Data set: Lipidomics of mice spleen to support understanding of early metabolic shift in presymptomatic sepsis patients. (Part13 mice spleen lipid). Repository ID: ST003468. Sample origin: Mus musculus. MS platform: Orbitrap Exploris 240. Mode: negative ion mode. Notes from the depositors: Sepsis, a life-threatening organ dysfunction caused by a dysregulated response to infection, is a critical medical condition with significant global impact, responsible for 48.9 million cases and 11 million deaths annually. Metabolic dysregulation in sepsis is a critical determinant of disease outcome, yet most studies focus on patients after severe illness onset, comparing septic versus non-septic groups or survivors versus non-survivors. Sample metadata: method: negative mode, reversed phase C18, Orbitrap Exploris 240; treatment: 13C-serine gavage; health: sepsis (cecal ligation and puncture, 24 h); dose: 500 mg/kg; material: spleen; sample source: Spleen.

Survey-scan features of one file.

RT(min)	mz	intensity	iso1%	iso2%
8.17	815.178	4.1e6	-	-
8.17	896.185	3.8e6	69	61
8.17	817.178	2.7e6	53	28
8.18	789.144	1.1e7	71	61
8.18	947.181	9.2e6	84	68
8.18	748.135	6.7e6	39	11
8.18	903.152	4.0e6	80	64
8.19	922.076	3.0e6	91	104
8.20	872.163	5.3e6	68	32
8.20	932.105	4.6e6	83	71
8.21	854.591	2.1e6	47	16
8.22	714.508	5.5e6	46	14
8.24	810.565	2.2e6	50	14
8.26	567.088	4.9e6	52	38
8.26	521.083	2.9e6	48	32
8.30	667.141	8.8e6	62	48
8.31	746.512	2.3e7	48	13
8.32	814.500	1.7e6	49	-
8.35	893.155	2.7e6	82	75
8.46	812.544	2.1e6	50	17
8.47	740.523	4.3e6	48	-
8.55	772.528	4.8e6	52	15
8.67	812.581	4.5e6	50	14
8.84	838.596	6.7e6	50	15
8.97	1085.128	5.7e6	102	103
8.98	722.513	4.2e7	47	12
8.98	790.500	2.5e6	48	12
8.98	854.591	2.5e6	52	15
9.04	775.596	2.7e6	46	13
9.04	788.581	1.6e6	58	12
9.06	878.591	2.6e6	56	-
9.07	817.158	1.2e7	78	67
9.07	727.107	5.2e6	70	53
9.07	1025.160	2.4e6	94	101
9.08	907.207	3.2e6	83	80
9.16	748.528	1.2e7	46	-
9.16	953.122	1.7e6	88	79
9.17	778.560	4.8e7	46	13
9.17	846.547	2.7e6	47	-
9.23	838.559	2.8e6	56	18
9.41	206.973	5.0e6	-	-
9.43	698.513	1.7e6	43	13
9.46	804.576	3.1e7	48	14
9.46	872.563	2.4e6	53	15
9.47	1085.128	1.9e6	99	-
9.53	817.157	1.2e7	77	68
9.53	961.212	4.5e6	76	64
9.53	727.108	4.4e6	74	60
9.53	907.207	3.8e6	90	74
9.53	980.134	1.7e6	80	97
9.56	972.106	1.7e6	-	-
9.58	1021.200	2.3e6	80	72
9.68	788.544	3.2e6	49	-
9.68	766.539	2.0e6	51	16
9.69	572.481	2.5e6	41	35
9.70	582.510	8.6e6	40	13
9.70	650.498	3.2e6	44	14
9.74	1085.128	1.9e6	107	103
9.75	854.591	1.6e7	52	16
9.75	790.539	1.0e7	53	-
9.79	792.549	1.8e6	-	-
9.81	830.591	6.5e6	50	15
9.82	803.105	7.9e6	73	65
9.89	880.607	1.8e6	52	17
10.16	893.155	4.5e6	86	77
10.17	830.591	1.4e7	51	15
10.17	965.195	8.3e6	93	88
10.17	875.145	3.3e6	82	73
10.23	716.523	2.8e6	47	13
10.28	1025.162	6.0e6	98	96
10.41	1104.111	2.6e6	96	-
10.42	1116.139	4.1e6	-	-
10.44	1095.216	8.0e6	93	86
10.45	817.157	3.5e6	75	59
10.46	743.139	1.3e7	75	61
10.46	1099.214	2.6e6	-	-
10.46	907.207	2.5e6	81	72
10.49	1045.241	2.4e6	57	28
10.50	1015.224	6.8e6	101	-
10.50	1042.242	4.3e6	99	88
10.50	1093.240	2.4e6	90	-
10.51	1025.253	1.0e8	97	91
10.51	766.539	4.1e7	50	15
10.51	313.078	2.3e7	23	14
10.51	239.060	2.3e7	-	-
10.51	223.028	1.6e7	-	-
10.51	1017.223	9.0e6	66	47
10.51	387.097	7.1e6	36	20
10.51	202.079	3.0e6	11	-
10.51	297.047	2.7e6	-	-
10.51	240.059	2.5e6	-	-
10.51	224.027	2.5e6	8	6
10.51	241.056	2.1e6	-	-
10.51	1051.249	1.9e6	90	75
10.51	896.496	1.8e6	54	19
10.52	834.526	2.9e6	50	17
10.56	1124.171	2.4e6	88	93
10.56	742.539	2.0e6	-	-
10.64	1114.140	3.5e6	93	-
10.64	1117.139	2.9e6	71	-
10.64	1107.110	2.7e6	-	-
10.65	792.553	3.1e6	52	17
10.67	1106.110	3.6e6	-	-
10.67	1108.108	2.4e6	-	-
10.90	764.581	2.9e6	45	12
10.96	742.539	6.5e6	48	14
11.04	750.544	7.3e6	49	13
11.07	774.544	4.9e6	51	-
11.07	206.973	3.4e6	-	-
11.12	790.596	4.7e6	47	13
11.16	1025.162	2.8e6	96	94
11.42	743.139	2.3e6	66	-
11.43	988.046	1.7e6	67	55
11.72	700.528	1.7e6	43	-
11.96	750.544	1.2e7	48	13
12.10	1011.200	3.6e6	99	90
12.10	776.559	1.7e6	49	-
12.17	806.591	2.6e6	49	15
12.24	1025.162	2.0e6	96	90
12.56	855.659	4.2e6	53	17
12.56	1035.231	4.2e6	88	78
12.57	1056.154	1.9e6	64	40
12.57	1054.156	1.9e6	-	-
12.60	1046.124	2.5e6	68	57
12.60	1044.126	1.8e6	88	-
12.61	832.607	2.8e6	-	-
12.61	1055.156	1.6e6	-	-
12.77	1080.188	2.8e6	-	-
12.79	1001.172	2.2e6	87	-
12.80	1011.200	5.7e6	92	88
12.80	1081.182	3.2e6	69	-
12.80	1079.188	3.0e6	-	-
12.80	1003.170	2.6e6	65	47
12.81	1100.089	1.9e6	95	-
12.84	794.570	4.4e6	56	16
13.03	1102.087	2.1e6	70	46
13.04	1100.089	1.7e6	106	-
13.05	1028.190	2.4e6	88	91
13.05	1083.166	1.9e6	58	30
13.07	1003.170	2.2e6	70	48
13.07	1001.171	1.9e6	95	-
13.08	965.195	1.1e7	-	-
13.08	966.195	1.1e7	87	48
13.08	875.145	4.0e6	81	74
13.15	593.122	3.0e6	52	33
13.16	1180.121	2.8e6	82	65
13.16	1190.158	2.1e6	-	-
13.16	1188.159	1.6e6	-	-
13.18	1091.241	1.7e7	79	55
13.18	1089.243	1.4e7	88	-
13.18	387.097	9.0e6	37	24
13.18	202.079	8.3e6	11	-
13.18	1169.239	6.1e6	93	100
13.18	1117.263	6.0e6	-	-
13.18	1125.269	2.6e6	70	72
13.20	1099.272	2.1e8	103	102
13.20	239.060	6.9e7	-	-
13.20	223.028	6.2e7	-	-
13.20	313.078	2.7e7	21	13
13.20	1071.167	1.1e7	93	106
13.20	240.059	8.9e6	10	-
13.20	224.027	8.3e6	7	-
13.20	1115.211	8.2e6	65	67
13.20	241.056	6.9e6	-	-
13.20	1118.270	6.8e6	55	37
13.20	225.025	6.1e6	-	-
13.20	297.047	4.7e6	-	-
13.20	1116.264	4.3e6	-	-
13.20	1167.258	3.8e6	116	-
13.20	203.087	2.5e6	-	-
13.20	953.123	1.6e6	53	-
13.22	965.195	6.3e7	94	86
13.22	875.145	2.4e7	82	71
13.22	744.554	1.0e7	46	16
13.22	893.155	3.9e6	80	70
13.22	803.106	3.6e6	76	58
13.22	1030.156	3.5e6	38	21
13.23	1191.159	1.7e6	63	39
13.24	1189.159	1.6e6	-	-
13.27	1011.200	8.2e6	90	91
13.27	1085.128	2.9e6	101	97
13.27	778.575	2.0e6	51	15
13.29	1161.218	2.1e6	104	104
13.30	1003.170	2.9e6	-	-
13.30	1002.172	2.5e6	-	-
13.30	1001.171	2.4e6	-	-
13.31	852.656	3.3e6	58	23
13.40	1025.162	5.9e7	96	92
13.40	1016.197	2.4e6	-	-
13.40	935.112	2.4e6	80	78
13.40	1088.152	2.1e6	82	88
13.40	1231.202	1.9e6	-	-
13.41	778.575	1.1e7	53	17
13.41	1139.154	4.0e6	103	100
13.41	1061.138	2.1e6	102	-
13.42	1063.137	2.8e6	70	47
13.42	802.575	1.9e6	49	-
13.43	951.234	9.3e6	86	81
13.46	1011.200	1.9e7	92	88
13.49	1079.187	6.9e6	98	104
